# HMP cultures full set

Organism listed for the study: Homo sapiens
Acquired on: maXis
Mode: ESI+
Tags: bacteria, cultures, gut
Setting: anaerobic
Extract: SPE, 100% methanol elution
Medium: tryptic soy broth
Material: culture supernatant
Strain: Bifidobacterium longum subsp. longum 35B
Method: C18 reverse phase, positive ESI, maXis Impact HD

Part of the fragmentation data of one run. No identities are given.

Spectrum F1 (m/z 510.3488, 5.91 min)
{244.087, 5}
{311.296, 100}
{312.297, 16}
{430.394, 7}
{510.348, 58}

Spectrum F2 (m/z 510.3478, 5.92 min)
{164.130, 4}
{244.085, 6}
{311.295, 100}
{312.299, 18}
{430.390, 7}
{510.346, 51}

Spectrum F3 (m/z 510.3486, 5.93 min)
{244.087, 5}
{311.295, 100}
{312.300, 16}
{430.392, 9}
{431.393, 3}
{510.347, 47}

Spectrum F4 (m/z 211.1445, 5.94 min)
{80.955, 3}
{83.089, 5}
{86.008, 3}
{86.097, 23}
{95.047, 3}
{97.062, 3}
{98.062, 7}
{114.090, 6}
{122.090, 6}
{126.132, 4}
{127.091, 11}
{129.931, 2}
{154.125, 3}
{166.029, 3}
{185.047, 3}
{211.146, 100}

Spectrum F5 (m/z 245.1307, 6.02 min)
{82.059, 16}
{86.104, 12}
{98.056, 14}
{121.089, 15}
{123.081, 13}
{124.081, 14}
{132.100, 7}
{154.075, 21}
{155.080, 12}
{166.981, 15}
{173.062, 10}
{174.127, 9}
{181.094, 10}
{194.130, 15}
{198.082, 16}
{204.131, 17}
{212.144, 30}
{215.150, 13}
{217.124, 22}
{221.143, 25}
{243.249, 11}
{245.127, 100}

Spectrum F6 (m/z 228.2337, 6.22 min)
{83.087, 8}
{84.082, 13}
{86.094, 11}
{90.975, 9}
{98.093, 9}
{105.071, 11}
{118.964, 12}
{124.048, 12}
{125.066, 7}
{145.955, 7}
{163.964, 7}
{173.016, 10}
{181.097, 28}
{182.162, 8}
{187.027, 8}
{199.178, 10}
{203.058, 8}
{209.136, 10}
{209.182, 4}
{217.142, 5}
{217.211, 4}
{228.234, 100}

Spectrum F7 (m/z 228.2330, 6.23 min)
{75.030, 3}
{86.105, 6}
{95.084, 2}
{109.099, 3}
{111.119, 2}
{115.965, 5}
{116.072, 3}
{116.968, 3}
{117.957, 2}
{125.071, 2}
{127.107, 3}
{131.002, 2}
{138.055, 3}
{139.008, 3}
{141.106, 3}
{145.956, 2}
{181.100, 12}
{181.173, 3}
{185.130, 3}
{187.114, 3}
{211.224, 3}
{228.234, 100}

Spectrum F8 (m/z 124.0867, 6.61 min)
{84.042, 9}
{124.087, 100}

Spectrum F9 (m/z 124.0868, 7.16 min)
{79.062, 6}
{82.944, 4}
{83.059, 13}
{84.039, 4}
{124.085, 100}

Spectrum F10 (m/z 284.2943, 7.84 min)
{83.083, 7}
{86.101, 4}
{93.069, 8}
{97.103, 16}
{115.957, 4}
{133.975, 5}
{144.024, 6}
{152.056, 4}
{158.955, 5}
{160.089, 5}
{178.167, 6}
{212.875, 5}
{215.889, 7}
{243.865, 5}
{243.885, 15}
{244.876, 7}
{251.910, 4}
{260.892, 4}
{262.885, 4}
{263.887, 10}
{266.283, 11}
{284.297, 100}

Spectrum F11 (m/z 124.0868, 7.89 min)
{83.058, 9}
{124.087, 100}

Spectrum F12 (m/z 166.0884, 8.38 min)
{74.932, 4}
{85.075, 6}
{95.085, 5}
{100.108, 10}
{103.053, 20}
{106.064, 6}
{107.047, 8}
{115.966, 7}
{120.080, 100}
{121.079, 8}
{122.084, 7}
{124.062, 6}
{124.086, 23}
{148.084, 12}
{150.074, 6}

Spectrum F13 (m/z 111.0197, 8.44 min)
{76.019, 7}
{78.997, 54}
{79.100, 5}
{79.935, 4}
{88.003, 81}
{90.001, 9}
{97.009, 100}
{98.003, 18}
{99.000, 7}
{106.015, 6}
{107.015, 7}
{111.023, 10}

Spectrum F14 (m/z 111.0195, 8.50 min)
{78.999, 42}
{79.995, 12}
{83.998, 20}
{88.004, 93}
{89.002, 12}
{89.096, 10}
{91.983, 9}
{93.003, 11}
{97.010, 100}
{98.004, 50}

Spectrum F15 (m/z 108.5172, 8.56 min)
{78.998, 100}

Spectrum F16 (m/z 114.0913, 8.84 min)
{74.938, 15}
{80.996, 5}
{90.004, 22}
{91.000, 8}
{96.043, 11}
{114.093, 100}

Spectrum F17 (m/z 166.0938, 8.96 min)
{83.059, 17}
{84.043, 14}
{84.061, 16}
{90.032, 16}
{106.067, 5}
{111.083, 12}
{120.079, 100}
{121.084, 8}
{122.067, 8}
{122.153, 12}
{123.073, 11}
{124.056, 5}
{124.085, 42}
{125.075, 18}
{148.087, 9}
{150.050, 10}

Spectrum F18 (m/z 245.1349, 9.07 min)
{74.938, 14}
{83.087, 14}
{87.057, 13}
{90.979, 26}
{98.080, 12}
{120.083, 37}
{124.087, 13}
{135.121, 13}
{136.089, 9}
{139.078, 13}
{147.121, 15}
{154.071, 16}
{162.913, 8}
{169.082, 10}
{176.031, 12}
{181.098, 10}
{198.972, 10}
{201.111, 10}
{210.989, 14}
{226.181, 9}
{229.206, 15}
{245.135, 100}

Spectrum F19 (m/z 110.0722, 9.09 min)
{88.006, 23}
{93.056, 6}
{97.011, 32}
{101.951, 8}
{110.073, 100}

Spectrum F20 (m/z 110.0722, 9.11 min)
{79.000, 17}
{83.059, 7}
{83.997, 9}
{88.012, 10}
{97.013, 18}
{106.018, 9}
{110.075, 100}

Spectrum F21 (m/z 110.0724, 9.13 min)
{79.001, 6}
{83.998, 7}
{88.005, 32}
{89.001, 9}
{92.050, 9}
{97.009, 8}
{106.017, 20}
{110.072, 100}

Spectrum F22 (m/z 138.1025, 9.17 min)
{79.022, 42}
{83.061, 17}
{93.058, 10}
{97.077, 9}
{110.061, 16}
{121.082, 7}
{123.074, 13}
{138.106, 100}

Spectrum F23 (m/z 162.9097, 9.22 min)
{119.045, 73}
{120.061, 46}
{124.086, 100}
{135.974, 62}
{148.046, 57}

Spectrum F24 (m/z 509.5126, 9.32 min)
{199.098, 3}
{226.220, 18}
{234.073, 3}
{243.247, 10}
{253.270, 32}
{254.253, 94}
{255.252, 15}
{271.279, 69}
{272.283, 8}
{281.297, 21}
{282.205, 3}
{282.286, 100}
{283.283, 28}
{284.292, 4}
{299.311, 52}
{300.308, 9}
{310.323, 12}
{311.303, 4}
{327.357, 4}
{491.505, 3}
{507.340, 3}
{509.511, 43}

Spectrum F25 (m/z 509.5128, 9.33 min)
{193.088, 7}
{210.150, 5}
{226.220, 26}
{227.223, 6}
{243.244, 27}
{253.268, 29}
{254.252, 100}
{255.259, 10}
{271.210, 5}
{271.282, 40}
{272.281, 11}
{281.299, 34}
{282.285, 97}
{283.282, 9}
{299.311, 44}
{310.317, 24}
{311.312, 9}
{328.337, 5}
{358.858, 6}
{379.144, 6}
{449.258, 5}
{509.509, 60}

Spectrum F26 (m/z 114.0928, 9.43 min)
{86.061, 30}
{90.066, 6}
{97.084, 12}
{99.007, 14}
{100.013, 14}
{114.091, 100}

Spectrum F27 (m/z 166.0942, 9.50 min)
{80.052, 9}
{83.063, 15}
{84.044, 18}
{108.034, 11}
{120.025, 6}
{120.082, 100}
{121.081, 6}
{122.087, 6}
{123.094, 6}
{124.089, 44}
{125.048, 12}
{125.083, 34}
{139.063, 9}
{147.094, 8}
{149.080, 21}
{150.063, 9}

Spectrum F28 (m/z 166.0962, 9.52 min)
{80.053, 6}
{82.069, 9}
{86.055, 4}
{96.056, 6}
{105.046, 8}
{107.025, 9}
{107.051, 9}
{107.088, 7}
{108.079, 6}
{120.084, 100}
{124.059, 8}
{124.089, 70}
{125.086, 15}
{125.102, 8}
{126.077, 19}
{131.049, 6}
{131.072, 10}
{137.105, 12}
{148.088, 28}
{149.013, 8}
{152.088, 7}

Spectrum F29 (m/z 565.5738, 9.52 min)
{281.298, 24}
{282.284, 90}
{283.284, 17}
{299.309, 36}
{300.315, 8}
{309.333, 17}
{310.315, 100}
{311.322, 16}
{312.322, 4}
{327.344, 35}
{328.348, 15}
{565.574, 75}

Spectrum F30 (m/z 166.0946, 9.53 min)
{83.053, 9}
{91.056, 11}
{103.057, 22}
{109.074, 10}
{120.082, 100}
{123.096, 9}
{124.088, 23}
{125.085, 46}
{126.066, 15}
{127.073, 11}
{134.066, 7}
{138.101, 10}
{139.123, 15}
{147.049, 7}
{148.094, 19}
{149.078, 18}
{151.111, 8}

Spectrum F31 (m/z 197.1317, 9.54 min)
{99.065, 10}
{100.072, 7}
{107.952, 10}
{116.971, 11}
{117.048, 7}
{124.112, 17}
{136.088, 21}
{137.137, 14}
{150.107, 16}
{154.081, 8}
{155.088, 7}
{155.121, 8}
{163.085, 8}
{169.135, 20}
{197.130, 100}

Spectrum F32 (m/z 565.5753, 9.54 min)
{281.301, 30}
{282.283, 100}
{283.287, 22}
{299.311, 43}
{300.316, 4}
{309.334, 20}
{310.315, 100}
{311.317, 29}
{327.341, 48}
{328.348, 8}
{565.576, 88}

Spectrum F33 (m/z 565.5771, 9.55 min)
{281.300, 28}
{282.283, 100}
{283.287, 19}
{299.310, 45}
{300.314, 7}
{309.331, 29}
{310.315, 87}
{311.320, 13}
{327.342, 52}
{328.345, 10}
{565.576, 97}

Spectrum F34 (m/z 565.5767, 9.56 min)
{281.299, 23}
{282.285, 95}
{283.285, 16}
{299.311, 64}
{300.315, 9}
{309.332, 30}
{310.317, 100}
{311.318, 19}
{327.342, 59}
{328.347, 11}
{565.577, 94}

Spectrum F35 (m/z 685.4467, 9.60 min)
{123.046, 3}
{131.102, 4}
{132.988, 2}
{144.052, 3}
{161.067, 2}
{194.129, 4}
{196.076, 3}
{217.080, 2}
{222.087, 3}
{237.128, 3}
{267.127, 3}
{293.179, 2}
{346.173, 4}
{360.199, 3}
{410.349, 3}
{460.173, 5}
{516.304, 3}
{610.023, 3}
{665.456, 3}
{682.310, 3}
{683.543, 5}
{685.448, 100}

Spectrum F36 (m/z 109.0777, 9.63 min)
{83.996, 3}
{88.005, 13}
{97.011, 22}
{109.077, 100}

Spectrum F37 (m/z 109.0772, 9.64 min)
{79.000, 13}
{93.035, 7}
{109.077, 100}

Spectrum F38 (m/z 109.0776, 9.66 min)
{88.007, 15}
{109.078, 100}

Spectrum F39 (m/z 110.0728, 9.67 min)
{79.003, 15}
{79.995, 9}
{84.002, 12}
{88.006, 25}
{89.002, 8}
{97.010, 26}
{98.996, 5}
{100.014, 19}
{110.074, 100}

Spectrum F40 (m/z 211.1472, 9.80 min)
{86.056, 9}
{86.097, 13}
{95.084, 10}
{97.096, 13}
{98.059, 7}
{135.124, 9}
{137.075, 5}
{149.057, 10}
{157.048, 12}
{165.077, 15}
{170.188, 11}
{173.101, 8}
{195.101, 11}
{197.099, 6}
{211.147, 100}

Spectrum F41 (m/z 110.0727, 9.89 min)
{82.069, 7}
{88.002, 8}
{97.012, 10}
{98.001, 5}
{110.074, 100}

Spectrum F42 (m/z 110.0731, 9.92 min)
{83.063, 3}
{83.996, 5}
{88.008, 6}
{93.044, 4}
{97.013, 5}
{100.015, 4}
{110.073, 100}

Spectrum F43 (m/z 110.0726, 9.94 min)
{109.077, 33}
{110.037, 5}
{110.072, 100}

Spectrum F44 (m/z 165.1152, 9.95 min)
{80.046, 6}
{83.059, 13}
{95.062, 4}
{98.072, 4}
{105.039, 7}
{110.048, 4}
{111.106, 7}
{120.081, 26}
{121.088, 3}
{123.060, 3}
{123.090, 3}
{124.089, 28}
{125.040, 3}
{125.085, 21}
{136.091, 5}
{142.966, 7}
{146.094, 5}
{147.095, 6}
{148.090, 24}
{149.067, 5}
{149.089, 16}
{165.115, 100}

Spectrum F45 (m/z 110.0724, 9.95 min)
{83.998, 5}
{87.996, 4}
{97.012, 4}
{98.001, 4}
{110.072, 100}

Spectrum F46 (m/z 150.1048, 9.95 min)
{79.022, 6}
{80.946, 8}
{93.071, 8}
{94.030, 7}
{97.076, 5}
{109.070, 11}
{110.072, 6}
{121.088, 7}
{122.096, 6}
{125.946, 6}
{134.078, 5}
{135.072, 6}
{150.105, 100}

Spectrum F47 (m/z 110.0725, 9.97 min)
{81.046, 4}
{83.060, 5}
{92.051, 6}
{97.011, 5}
{110.072, 100}

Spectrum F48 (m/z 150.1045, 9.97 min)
{80.948, 17}
{83.061, 15}
{97.078, 11}
{108.080, 9}
{109.064, 7}
{109.081, 9}
{110.073, 17}
{111.054, 4}
{111.089, 12}
{133.080, 19}
{134.073, 8}
{135.072, 9}
{142.076, 9}
{150.102, 100}

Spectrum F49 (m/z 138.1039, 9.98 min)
{81.033, 4}
{83.063, 5}
{94.063, 5}
{121.076, 3}
{122.068, 6}
{122.086, 4}
{123.076, 5}
{138.104, 100}

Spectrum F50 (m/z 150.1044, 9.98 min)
{80.955, 13}
{81.036, 6}
{82.060, 5}
{93.057, 5}
{116.974, 6}
{121.106, 4}
{123.091, 7}
{124.074, 6}
{124.089, 14}
{125.952, 4}
{132.064, 6}
{134.962, 3}
{137.076, 8}
{150.104, 100}

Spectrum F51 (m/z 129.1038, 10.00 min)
{87.094, 47}
{88.076, 7}
{129.103, 100}

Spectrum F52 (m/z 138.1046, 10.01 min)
{94.068, 3}
{97.077, 9}
{98.071, 4}
{107.049, 5}
{120.049, 4}
{121.075, 5}
{123.068, 2}
{138.105, 100}

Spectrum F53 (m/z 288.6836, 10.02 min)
{83.061, 7}
{86.098, 24}
{90.976, 3}
{110.070, 100}
{116.072, 89}
{130.064, 3}
{132.036, 3}
{138.069, 12}
{161.110, 4}
{178.137, 19}
{183.155, 10}
{184.152, 4}
{186.125, 4}
{217.155, 4}
{218.136, 4}
{218.864, 5}
{219.873, 5}
{223.160, 37}
{224.163, 11}
{234.127, 5}
{251.153, 59}
{252.155, 20}
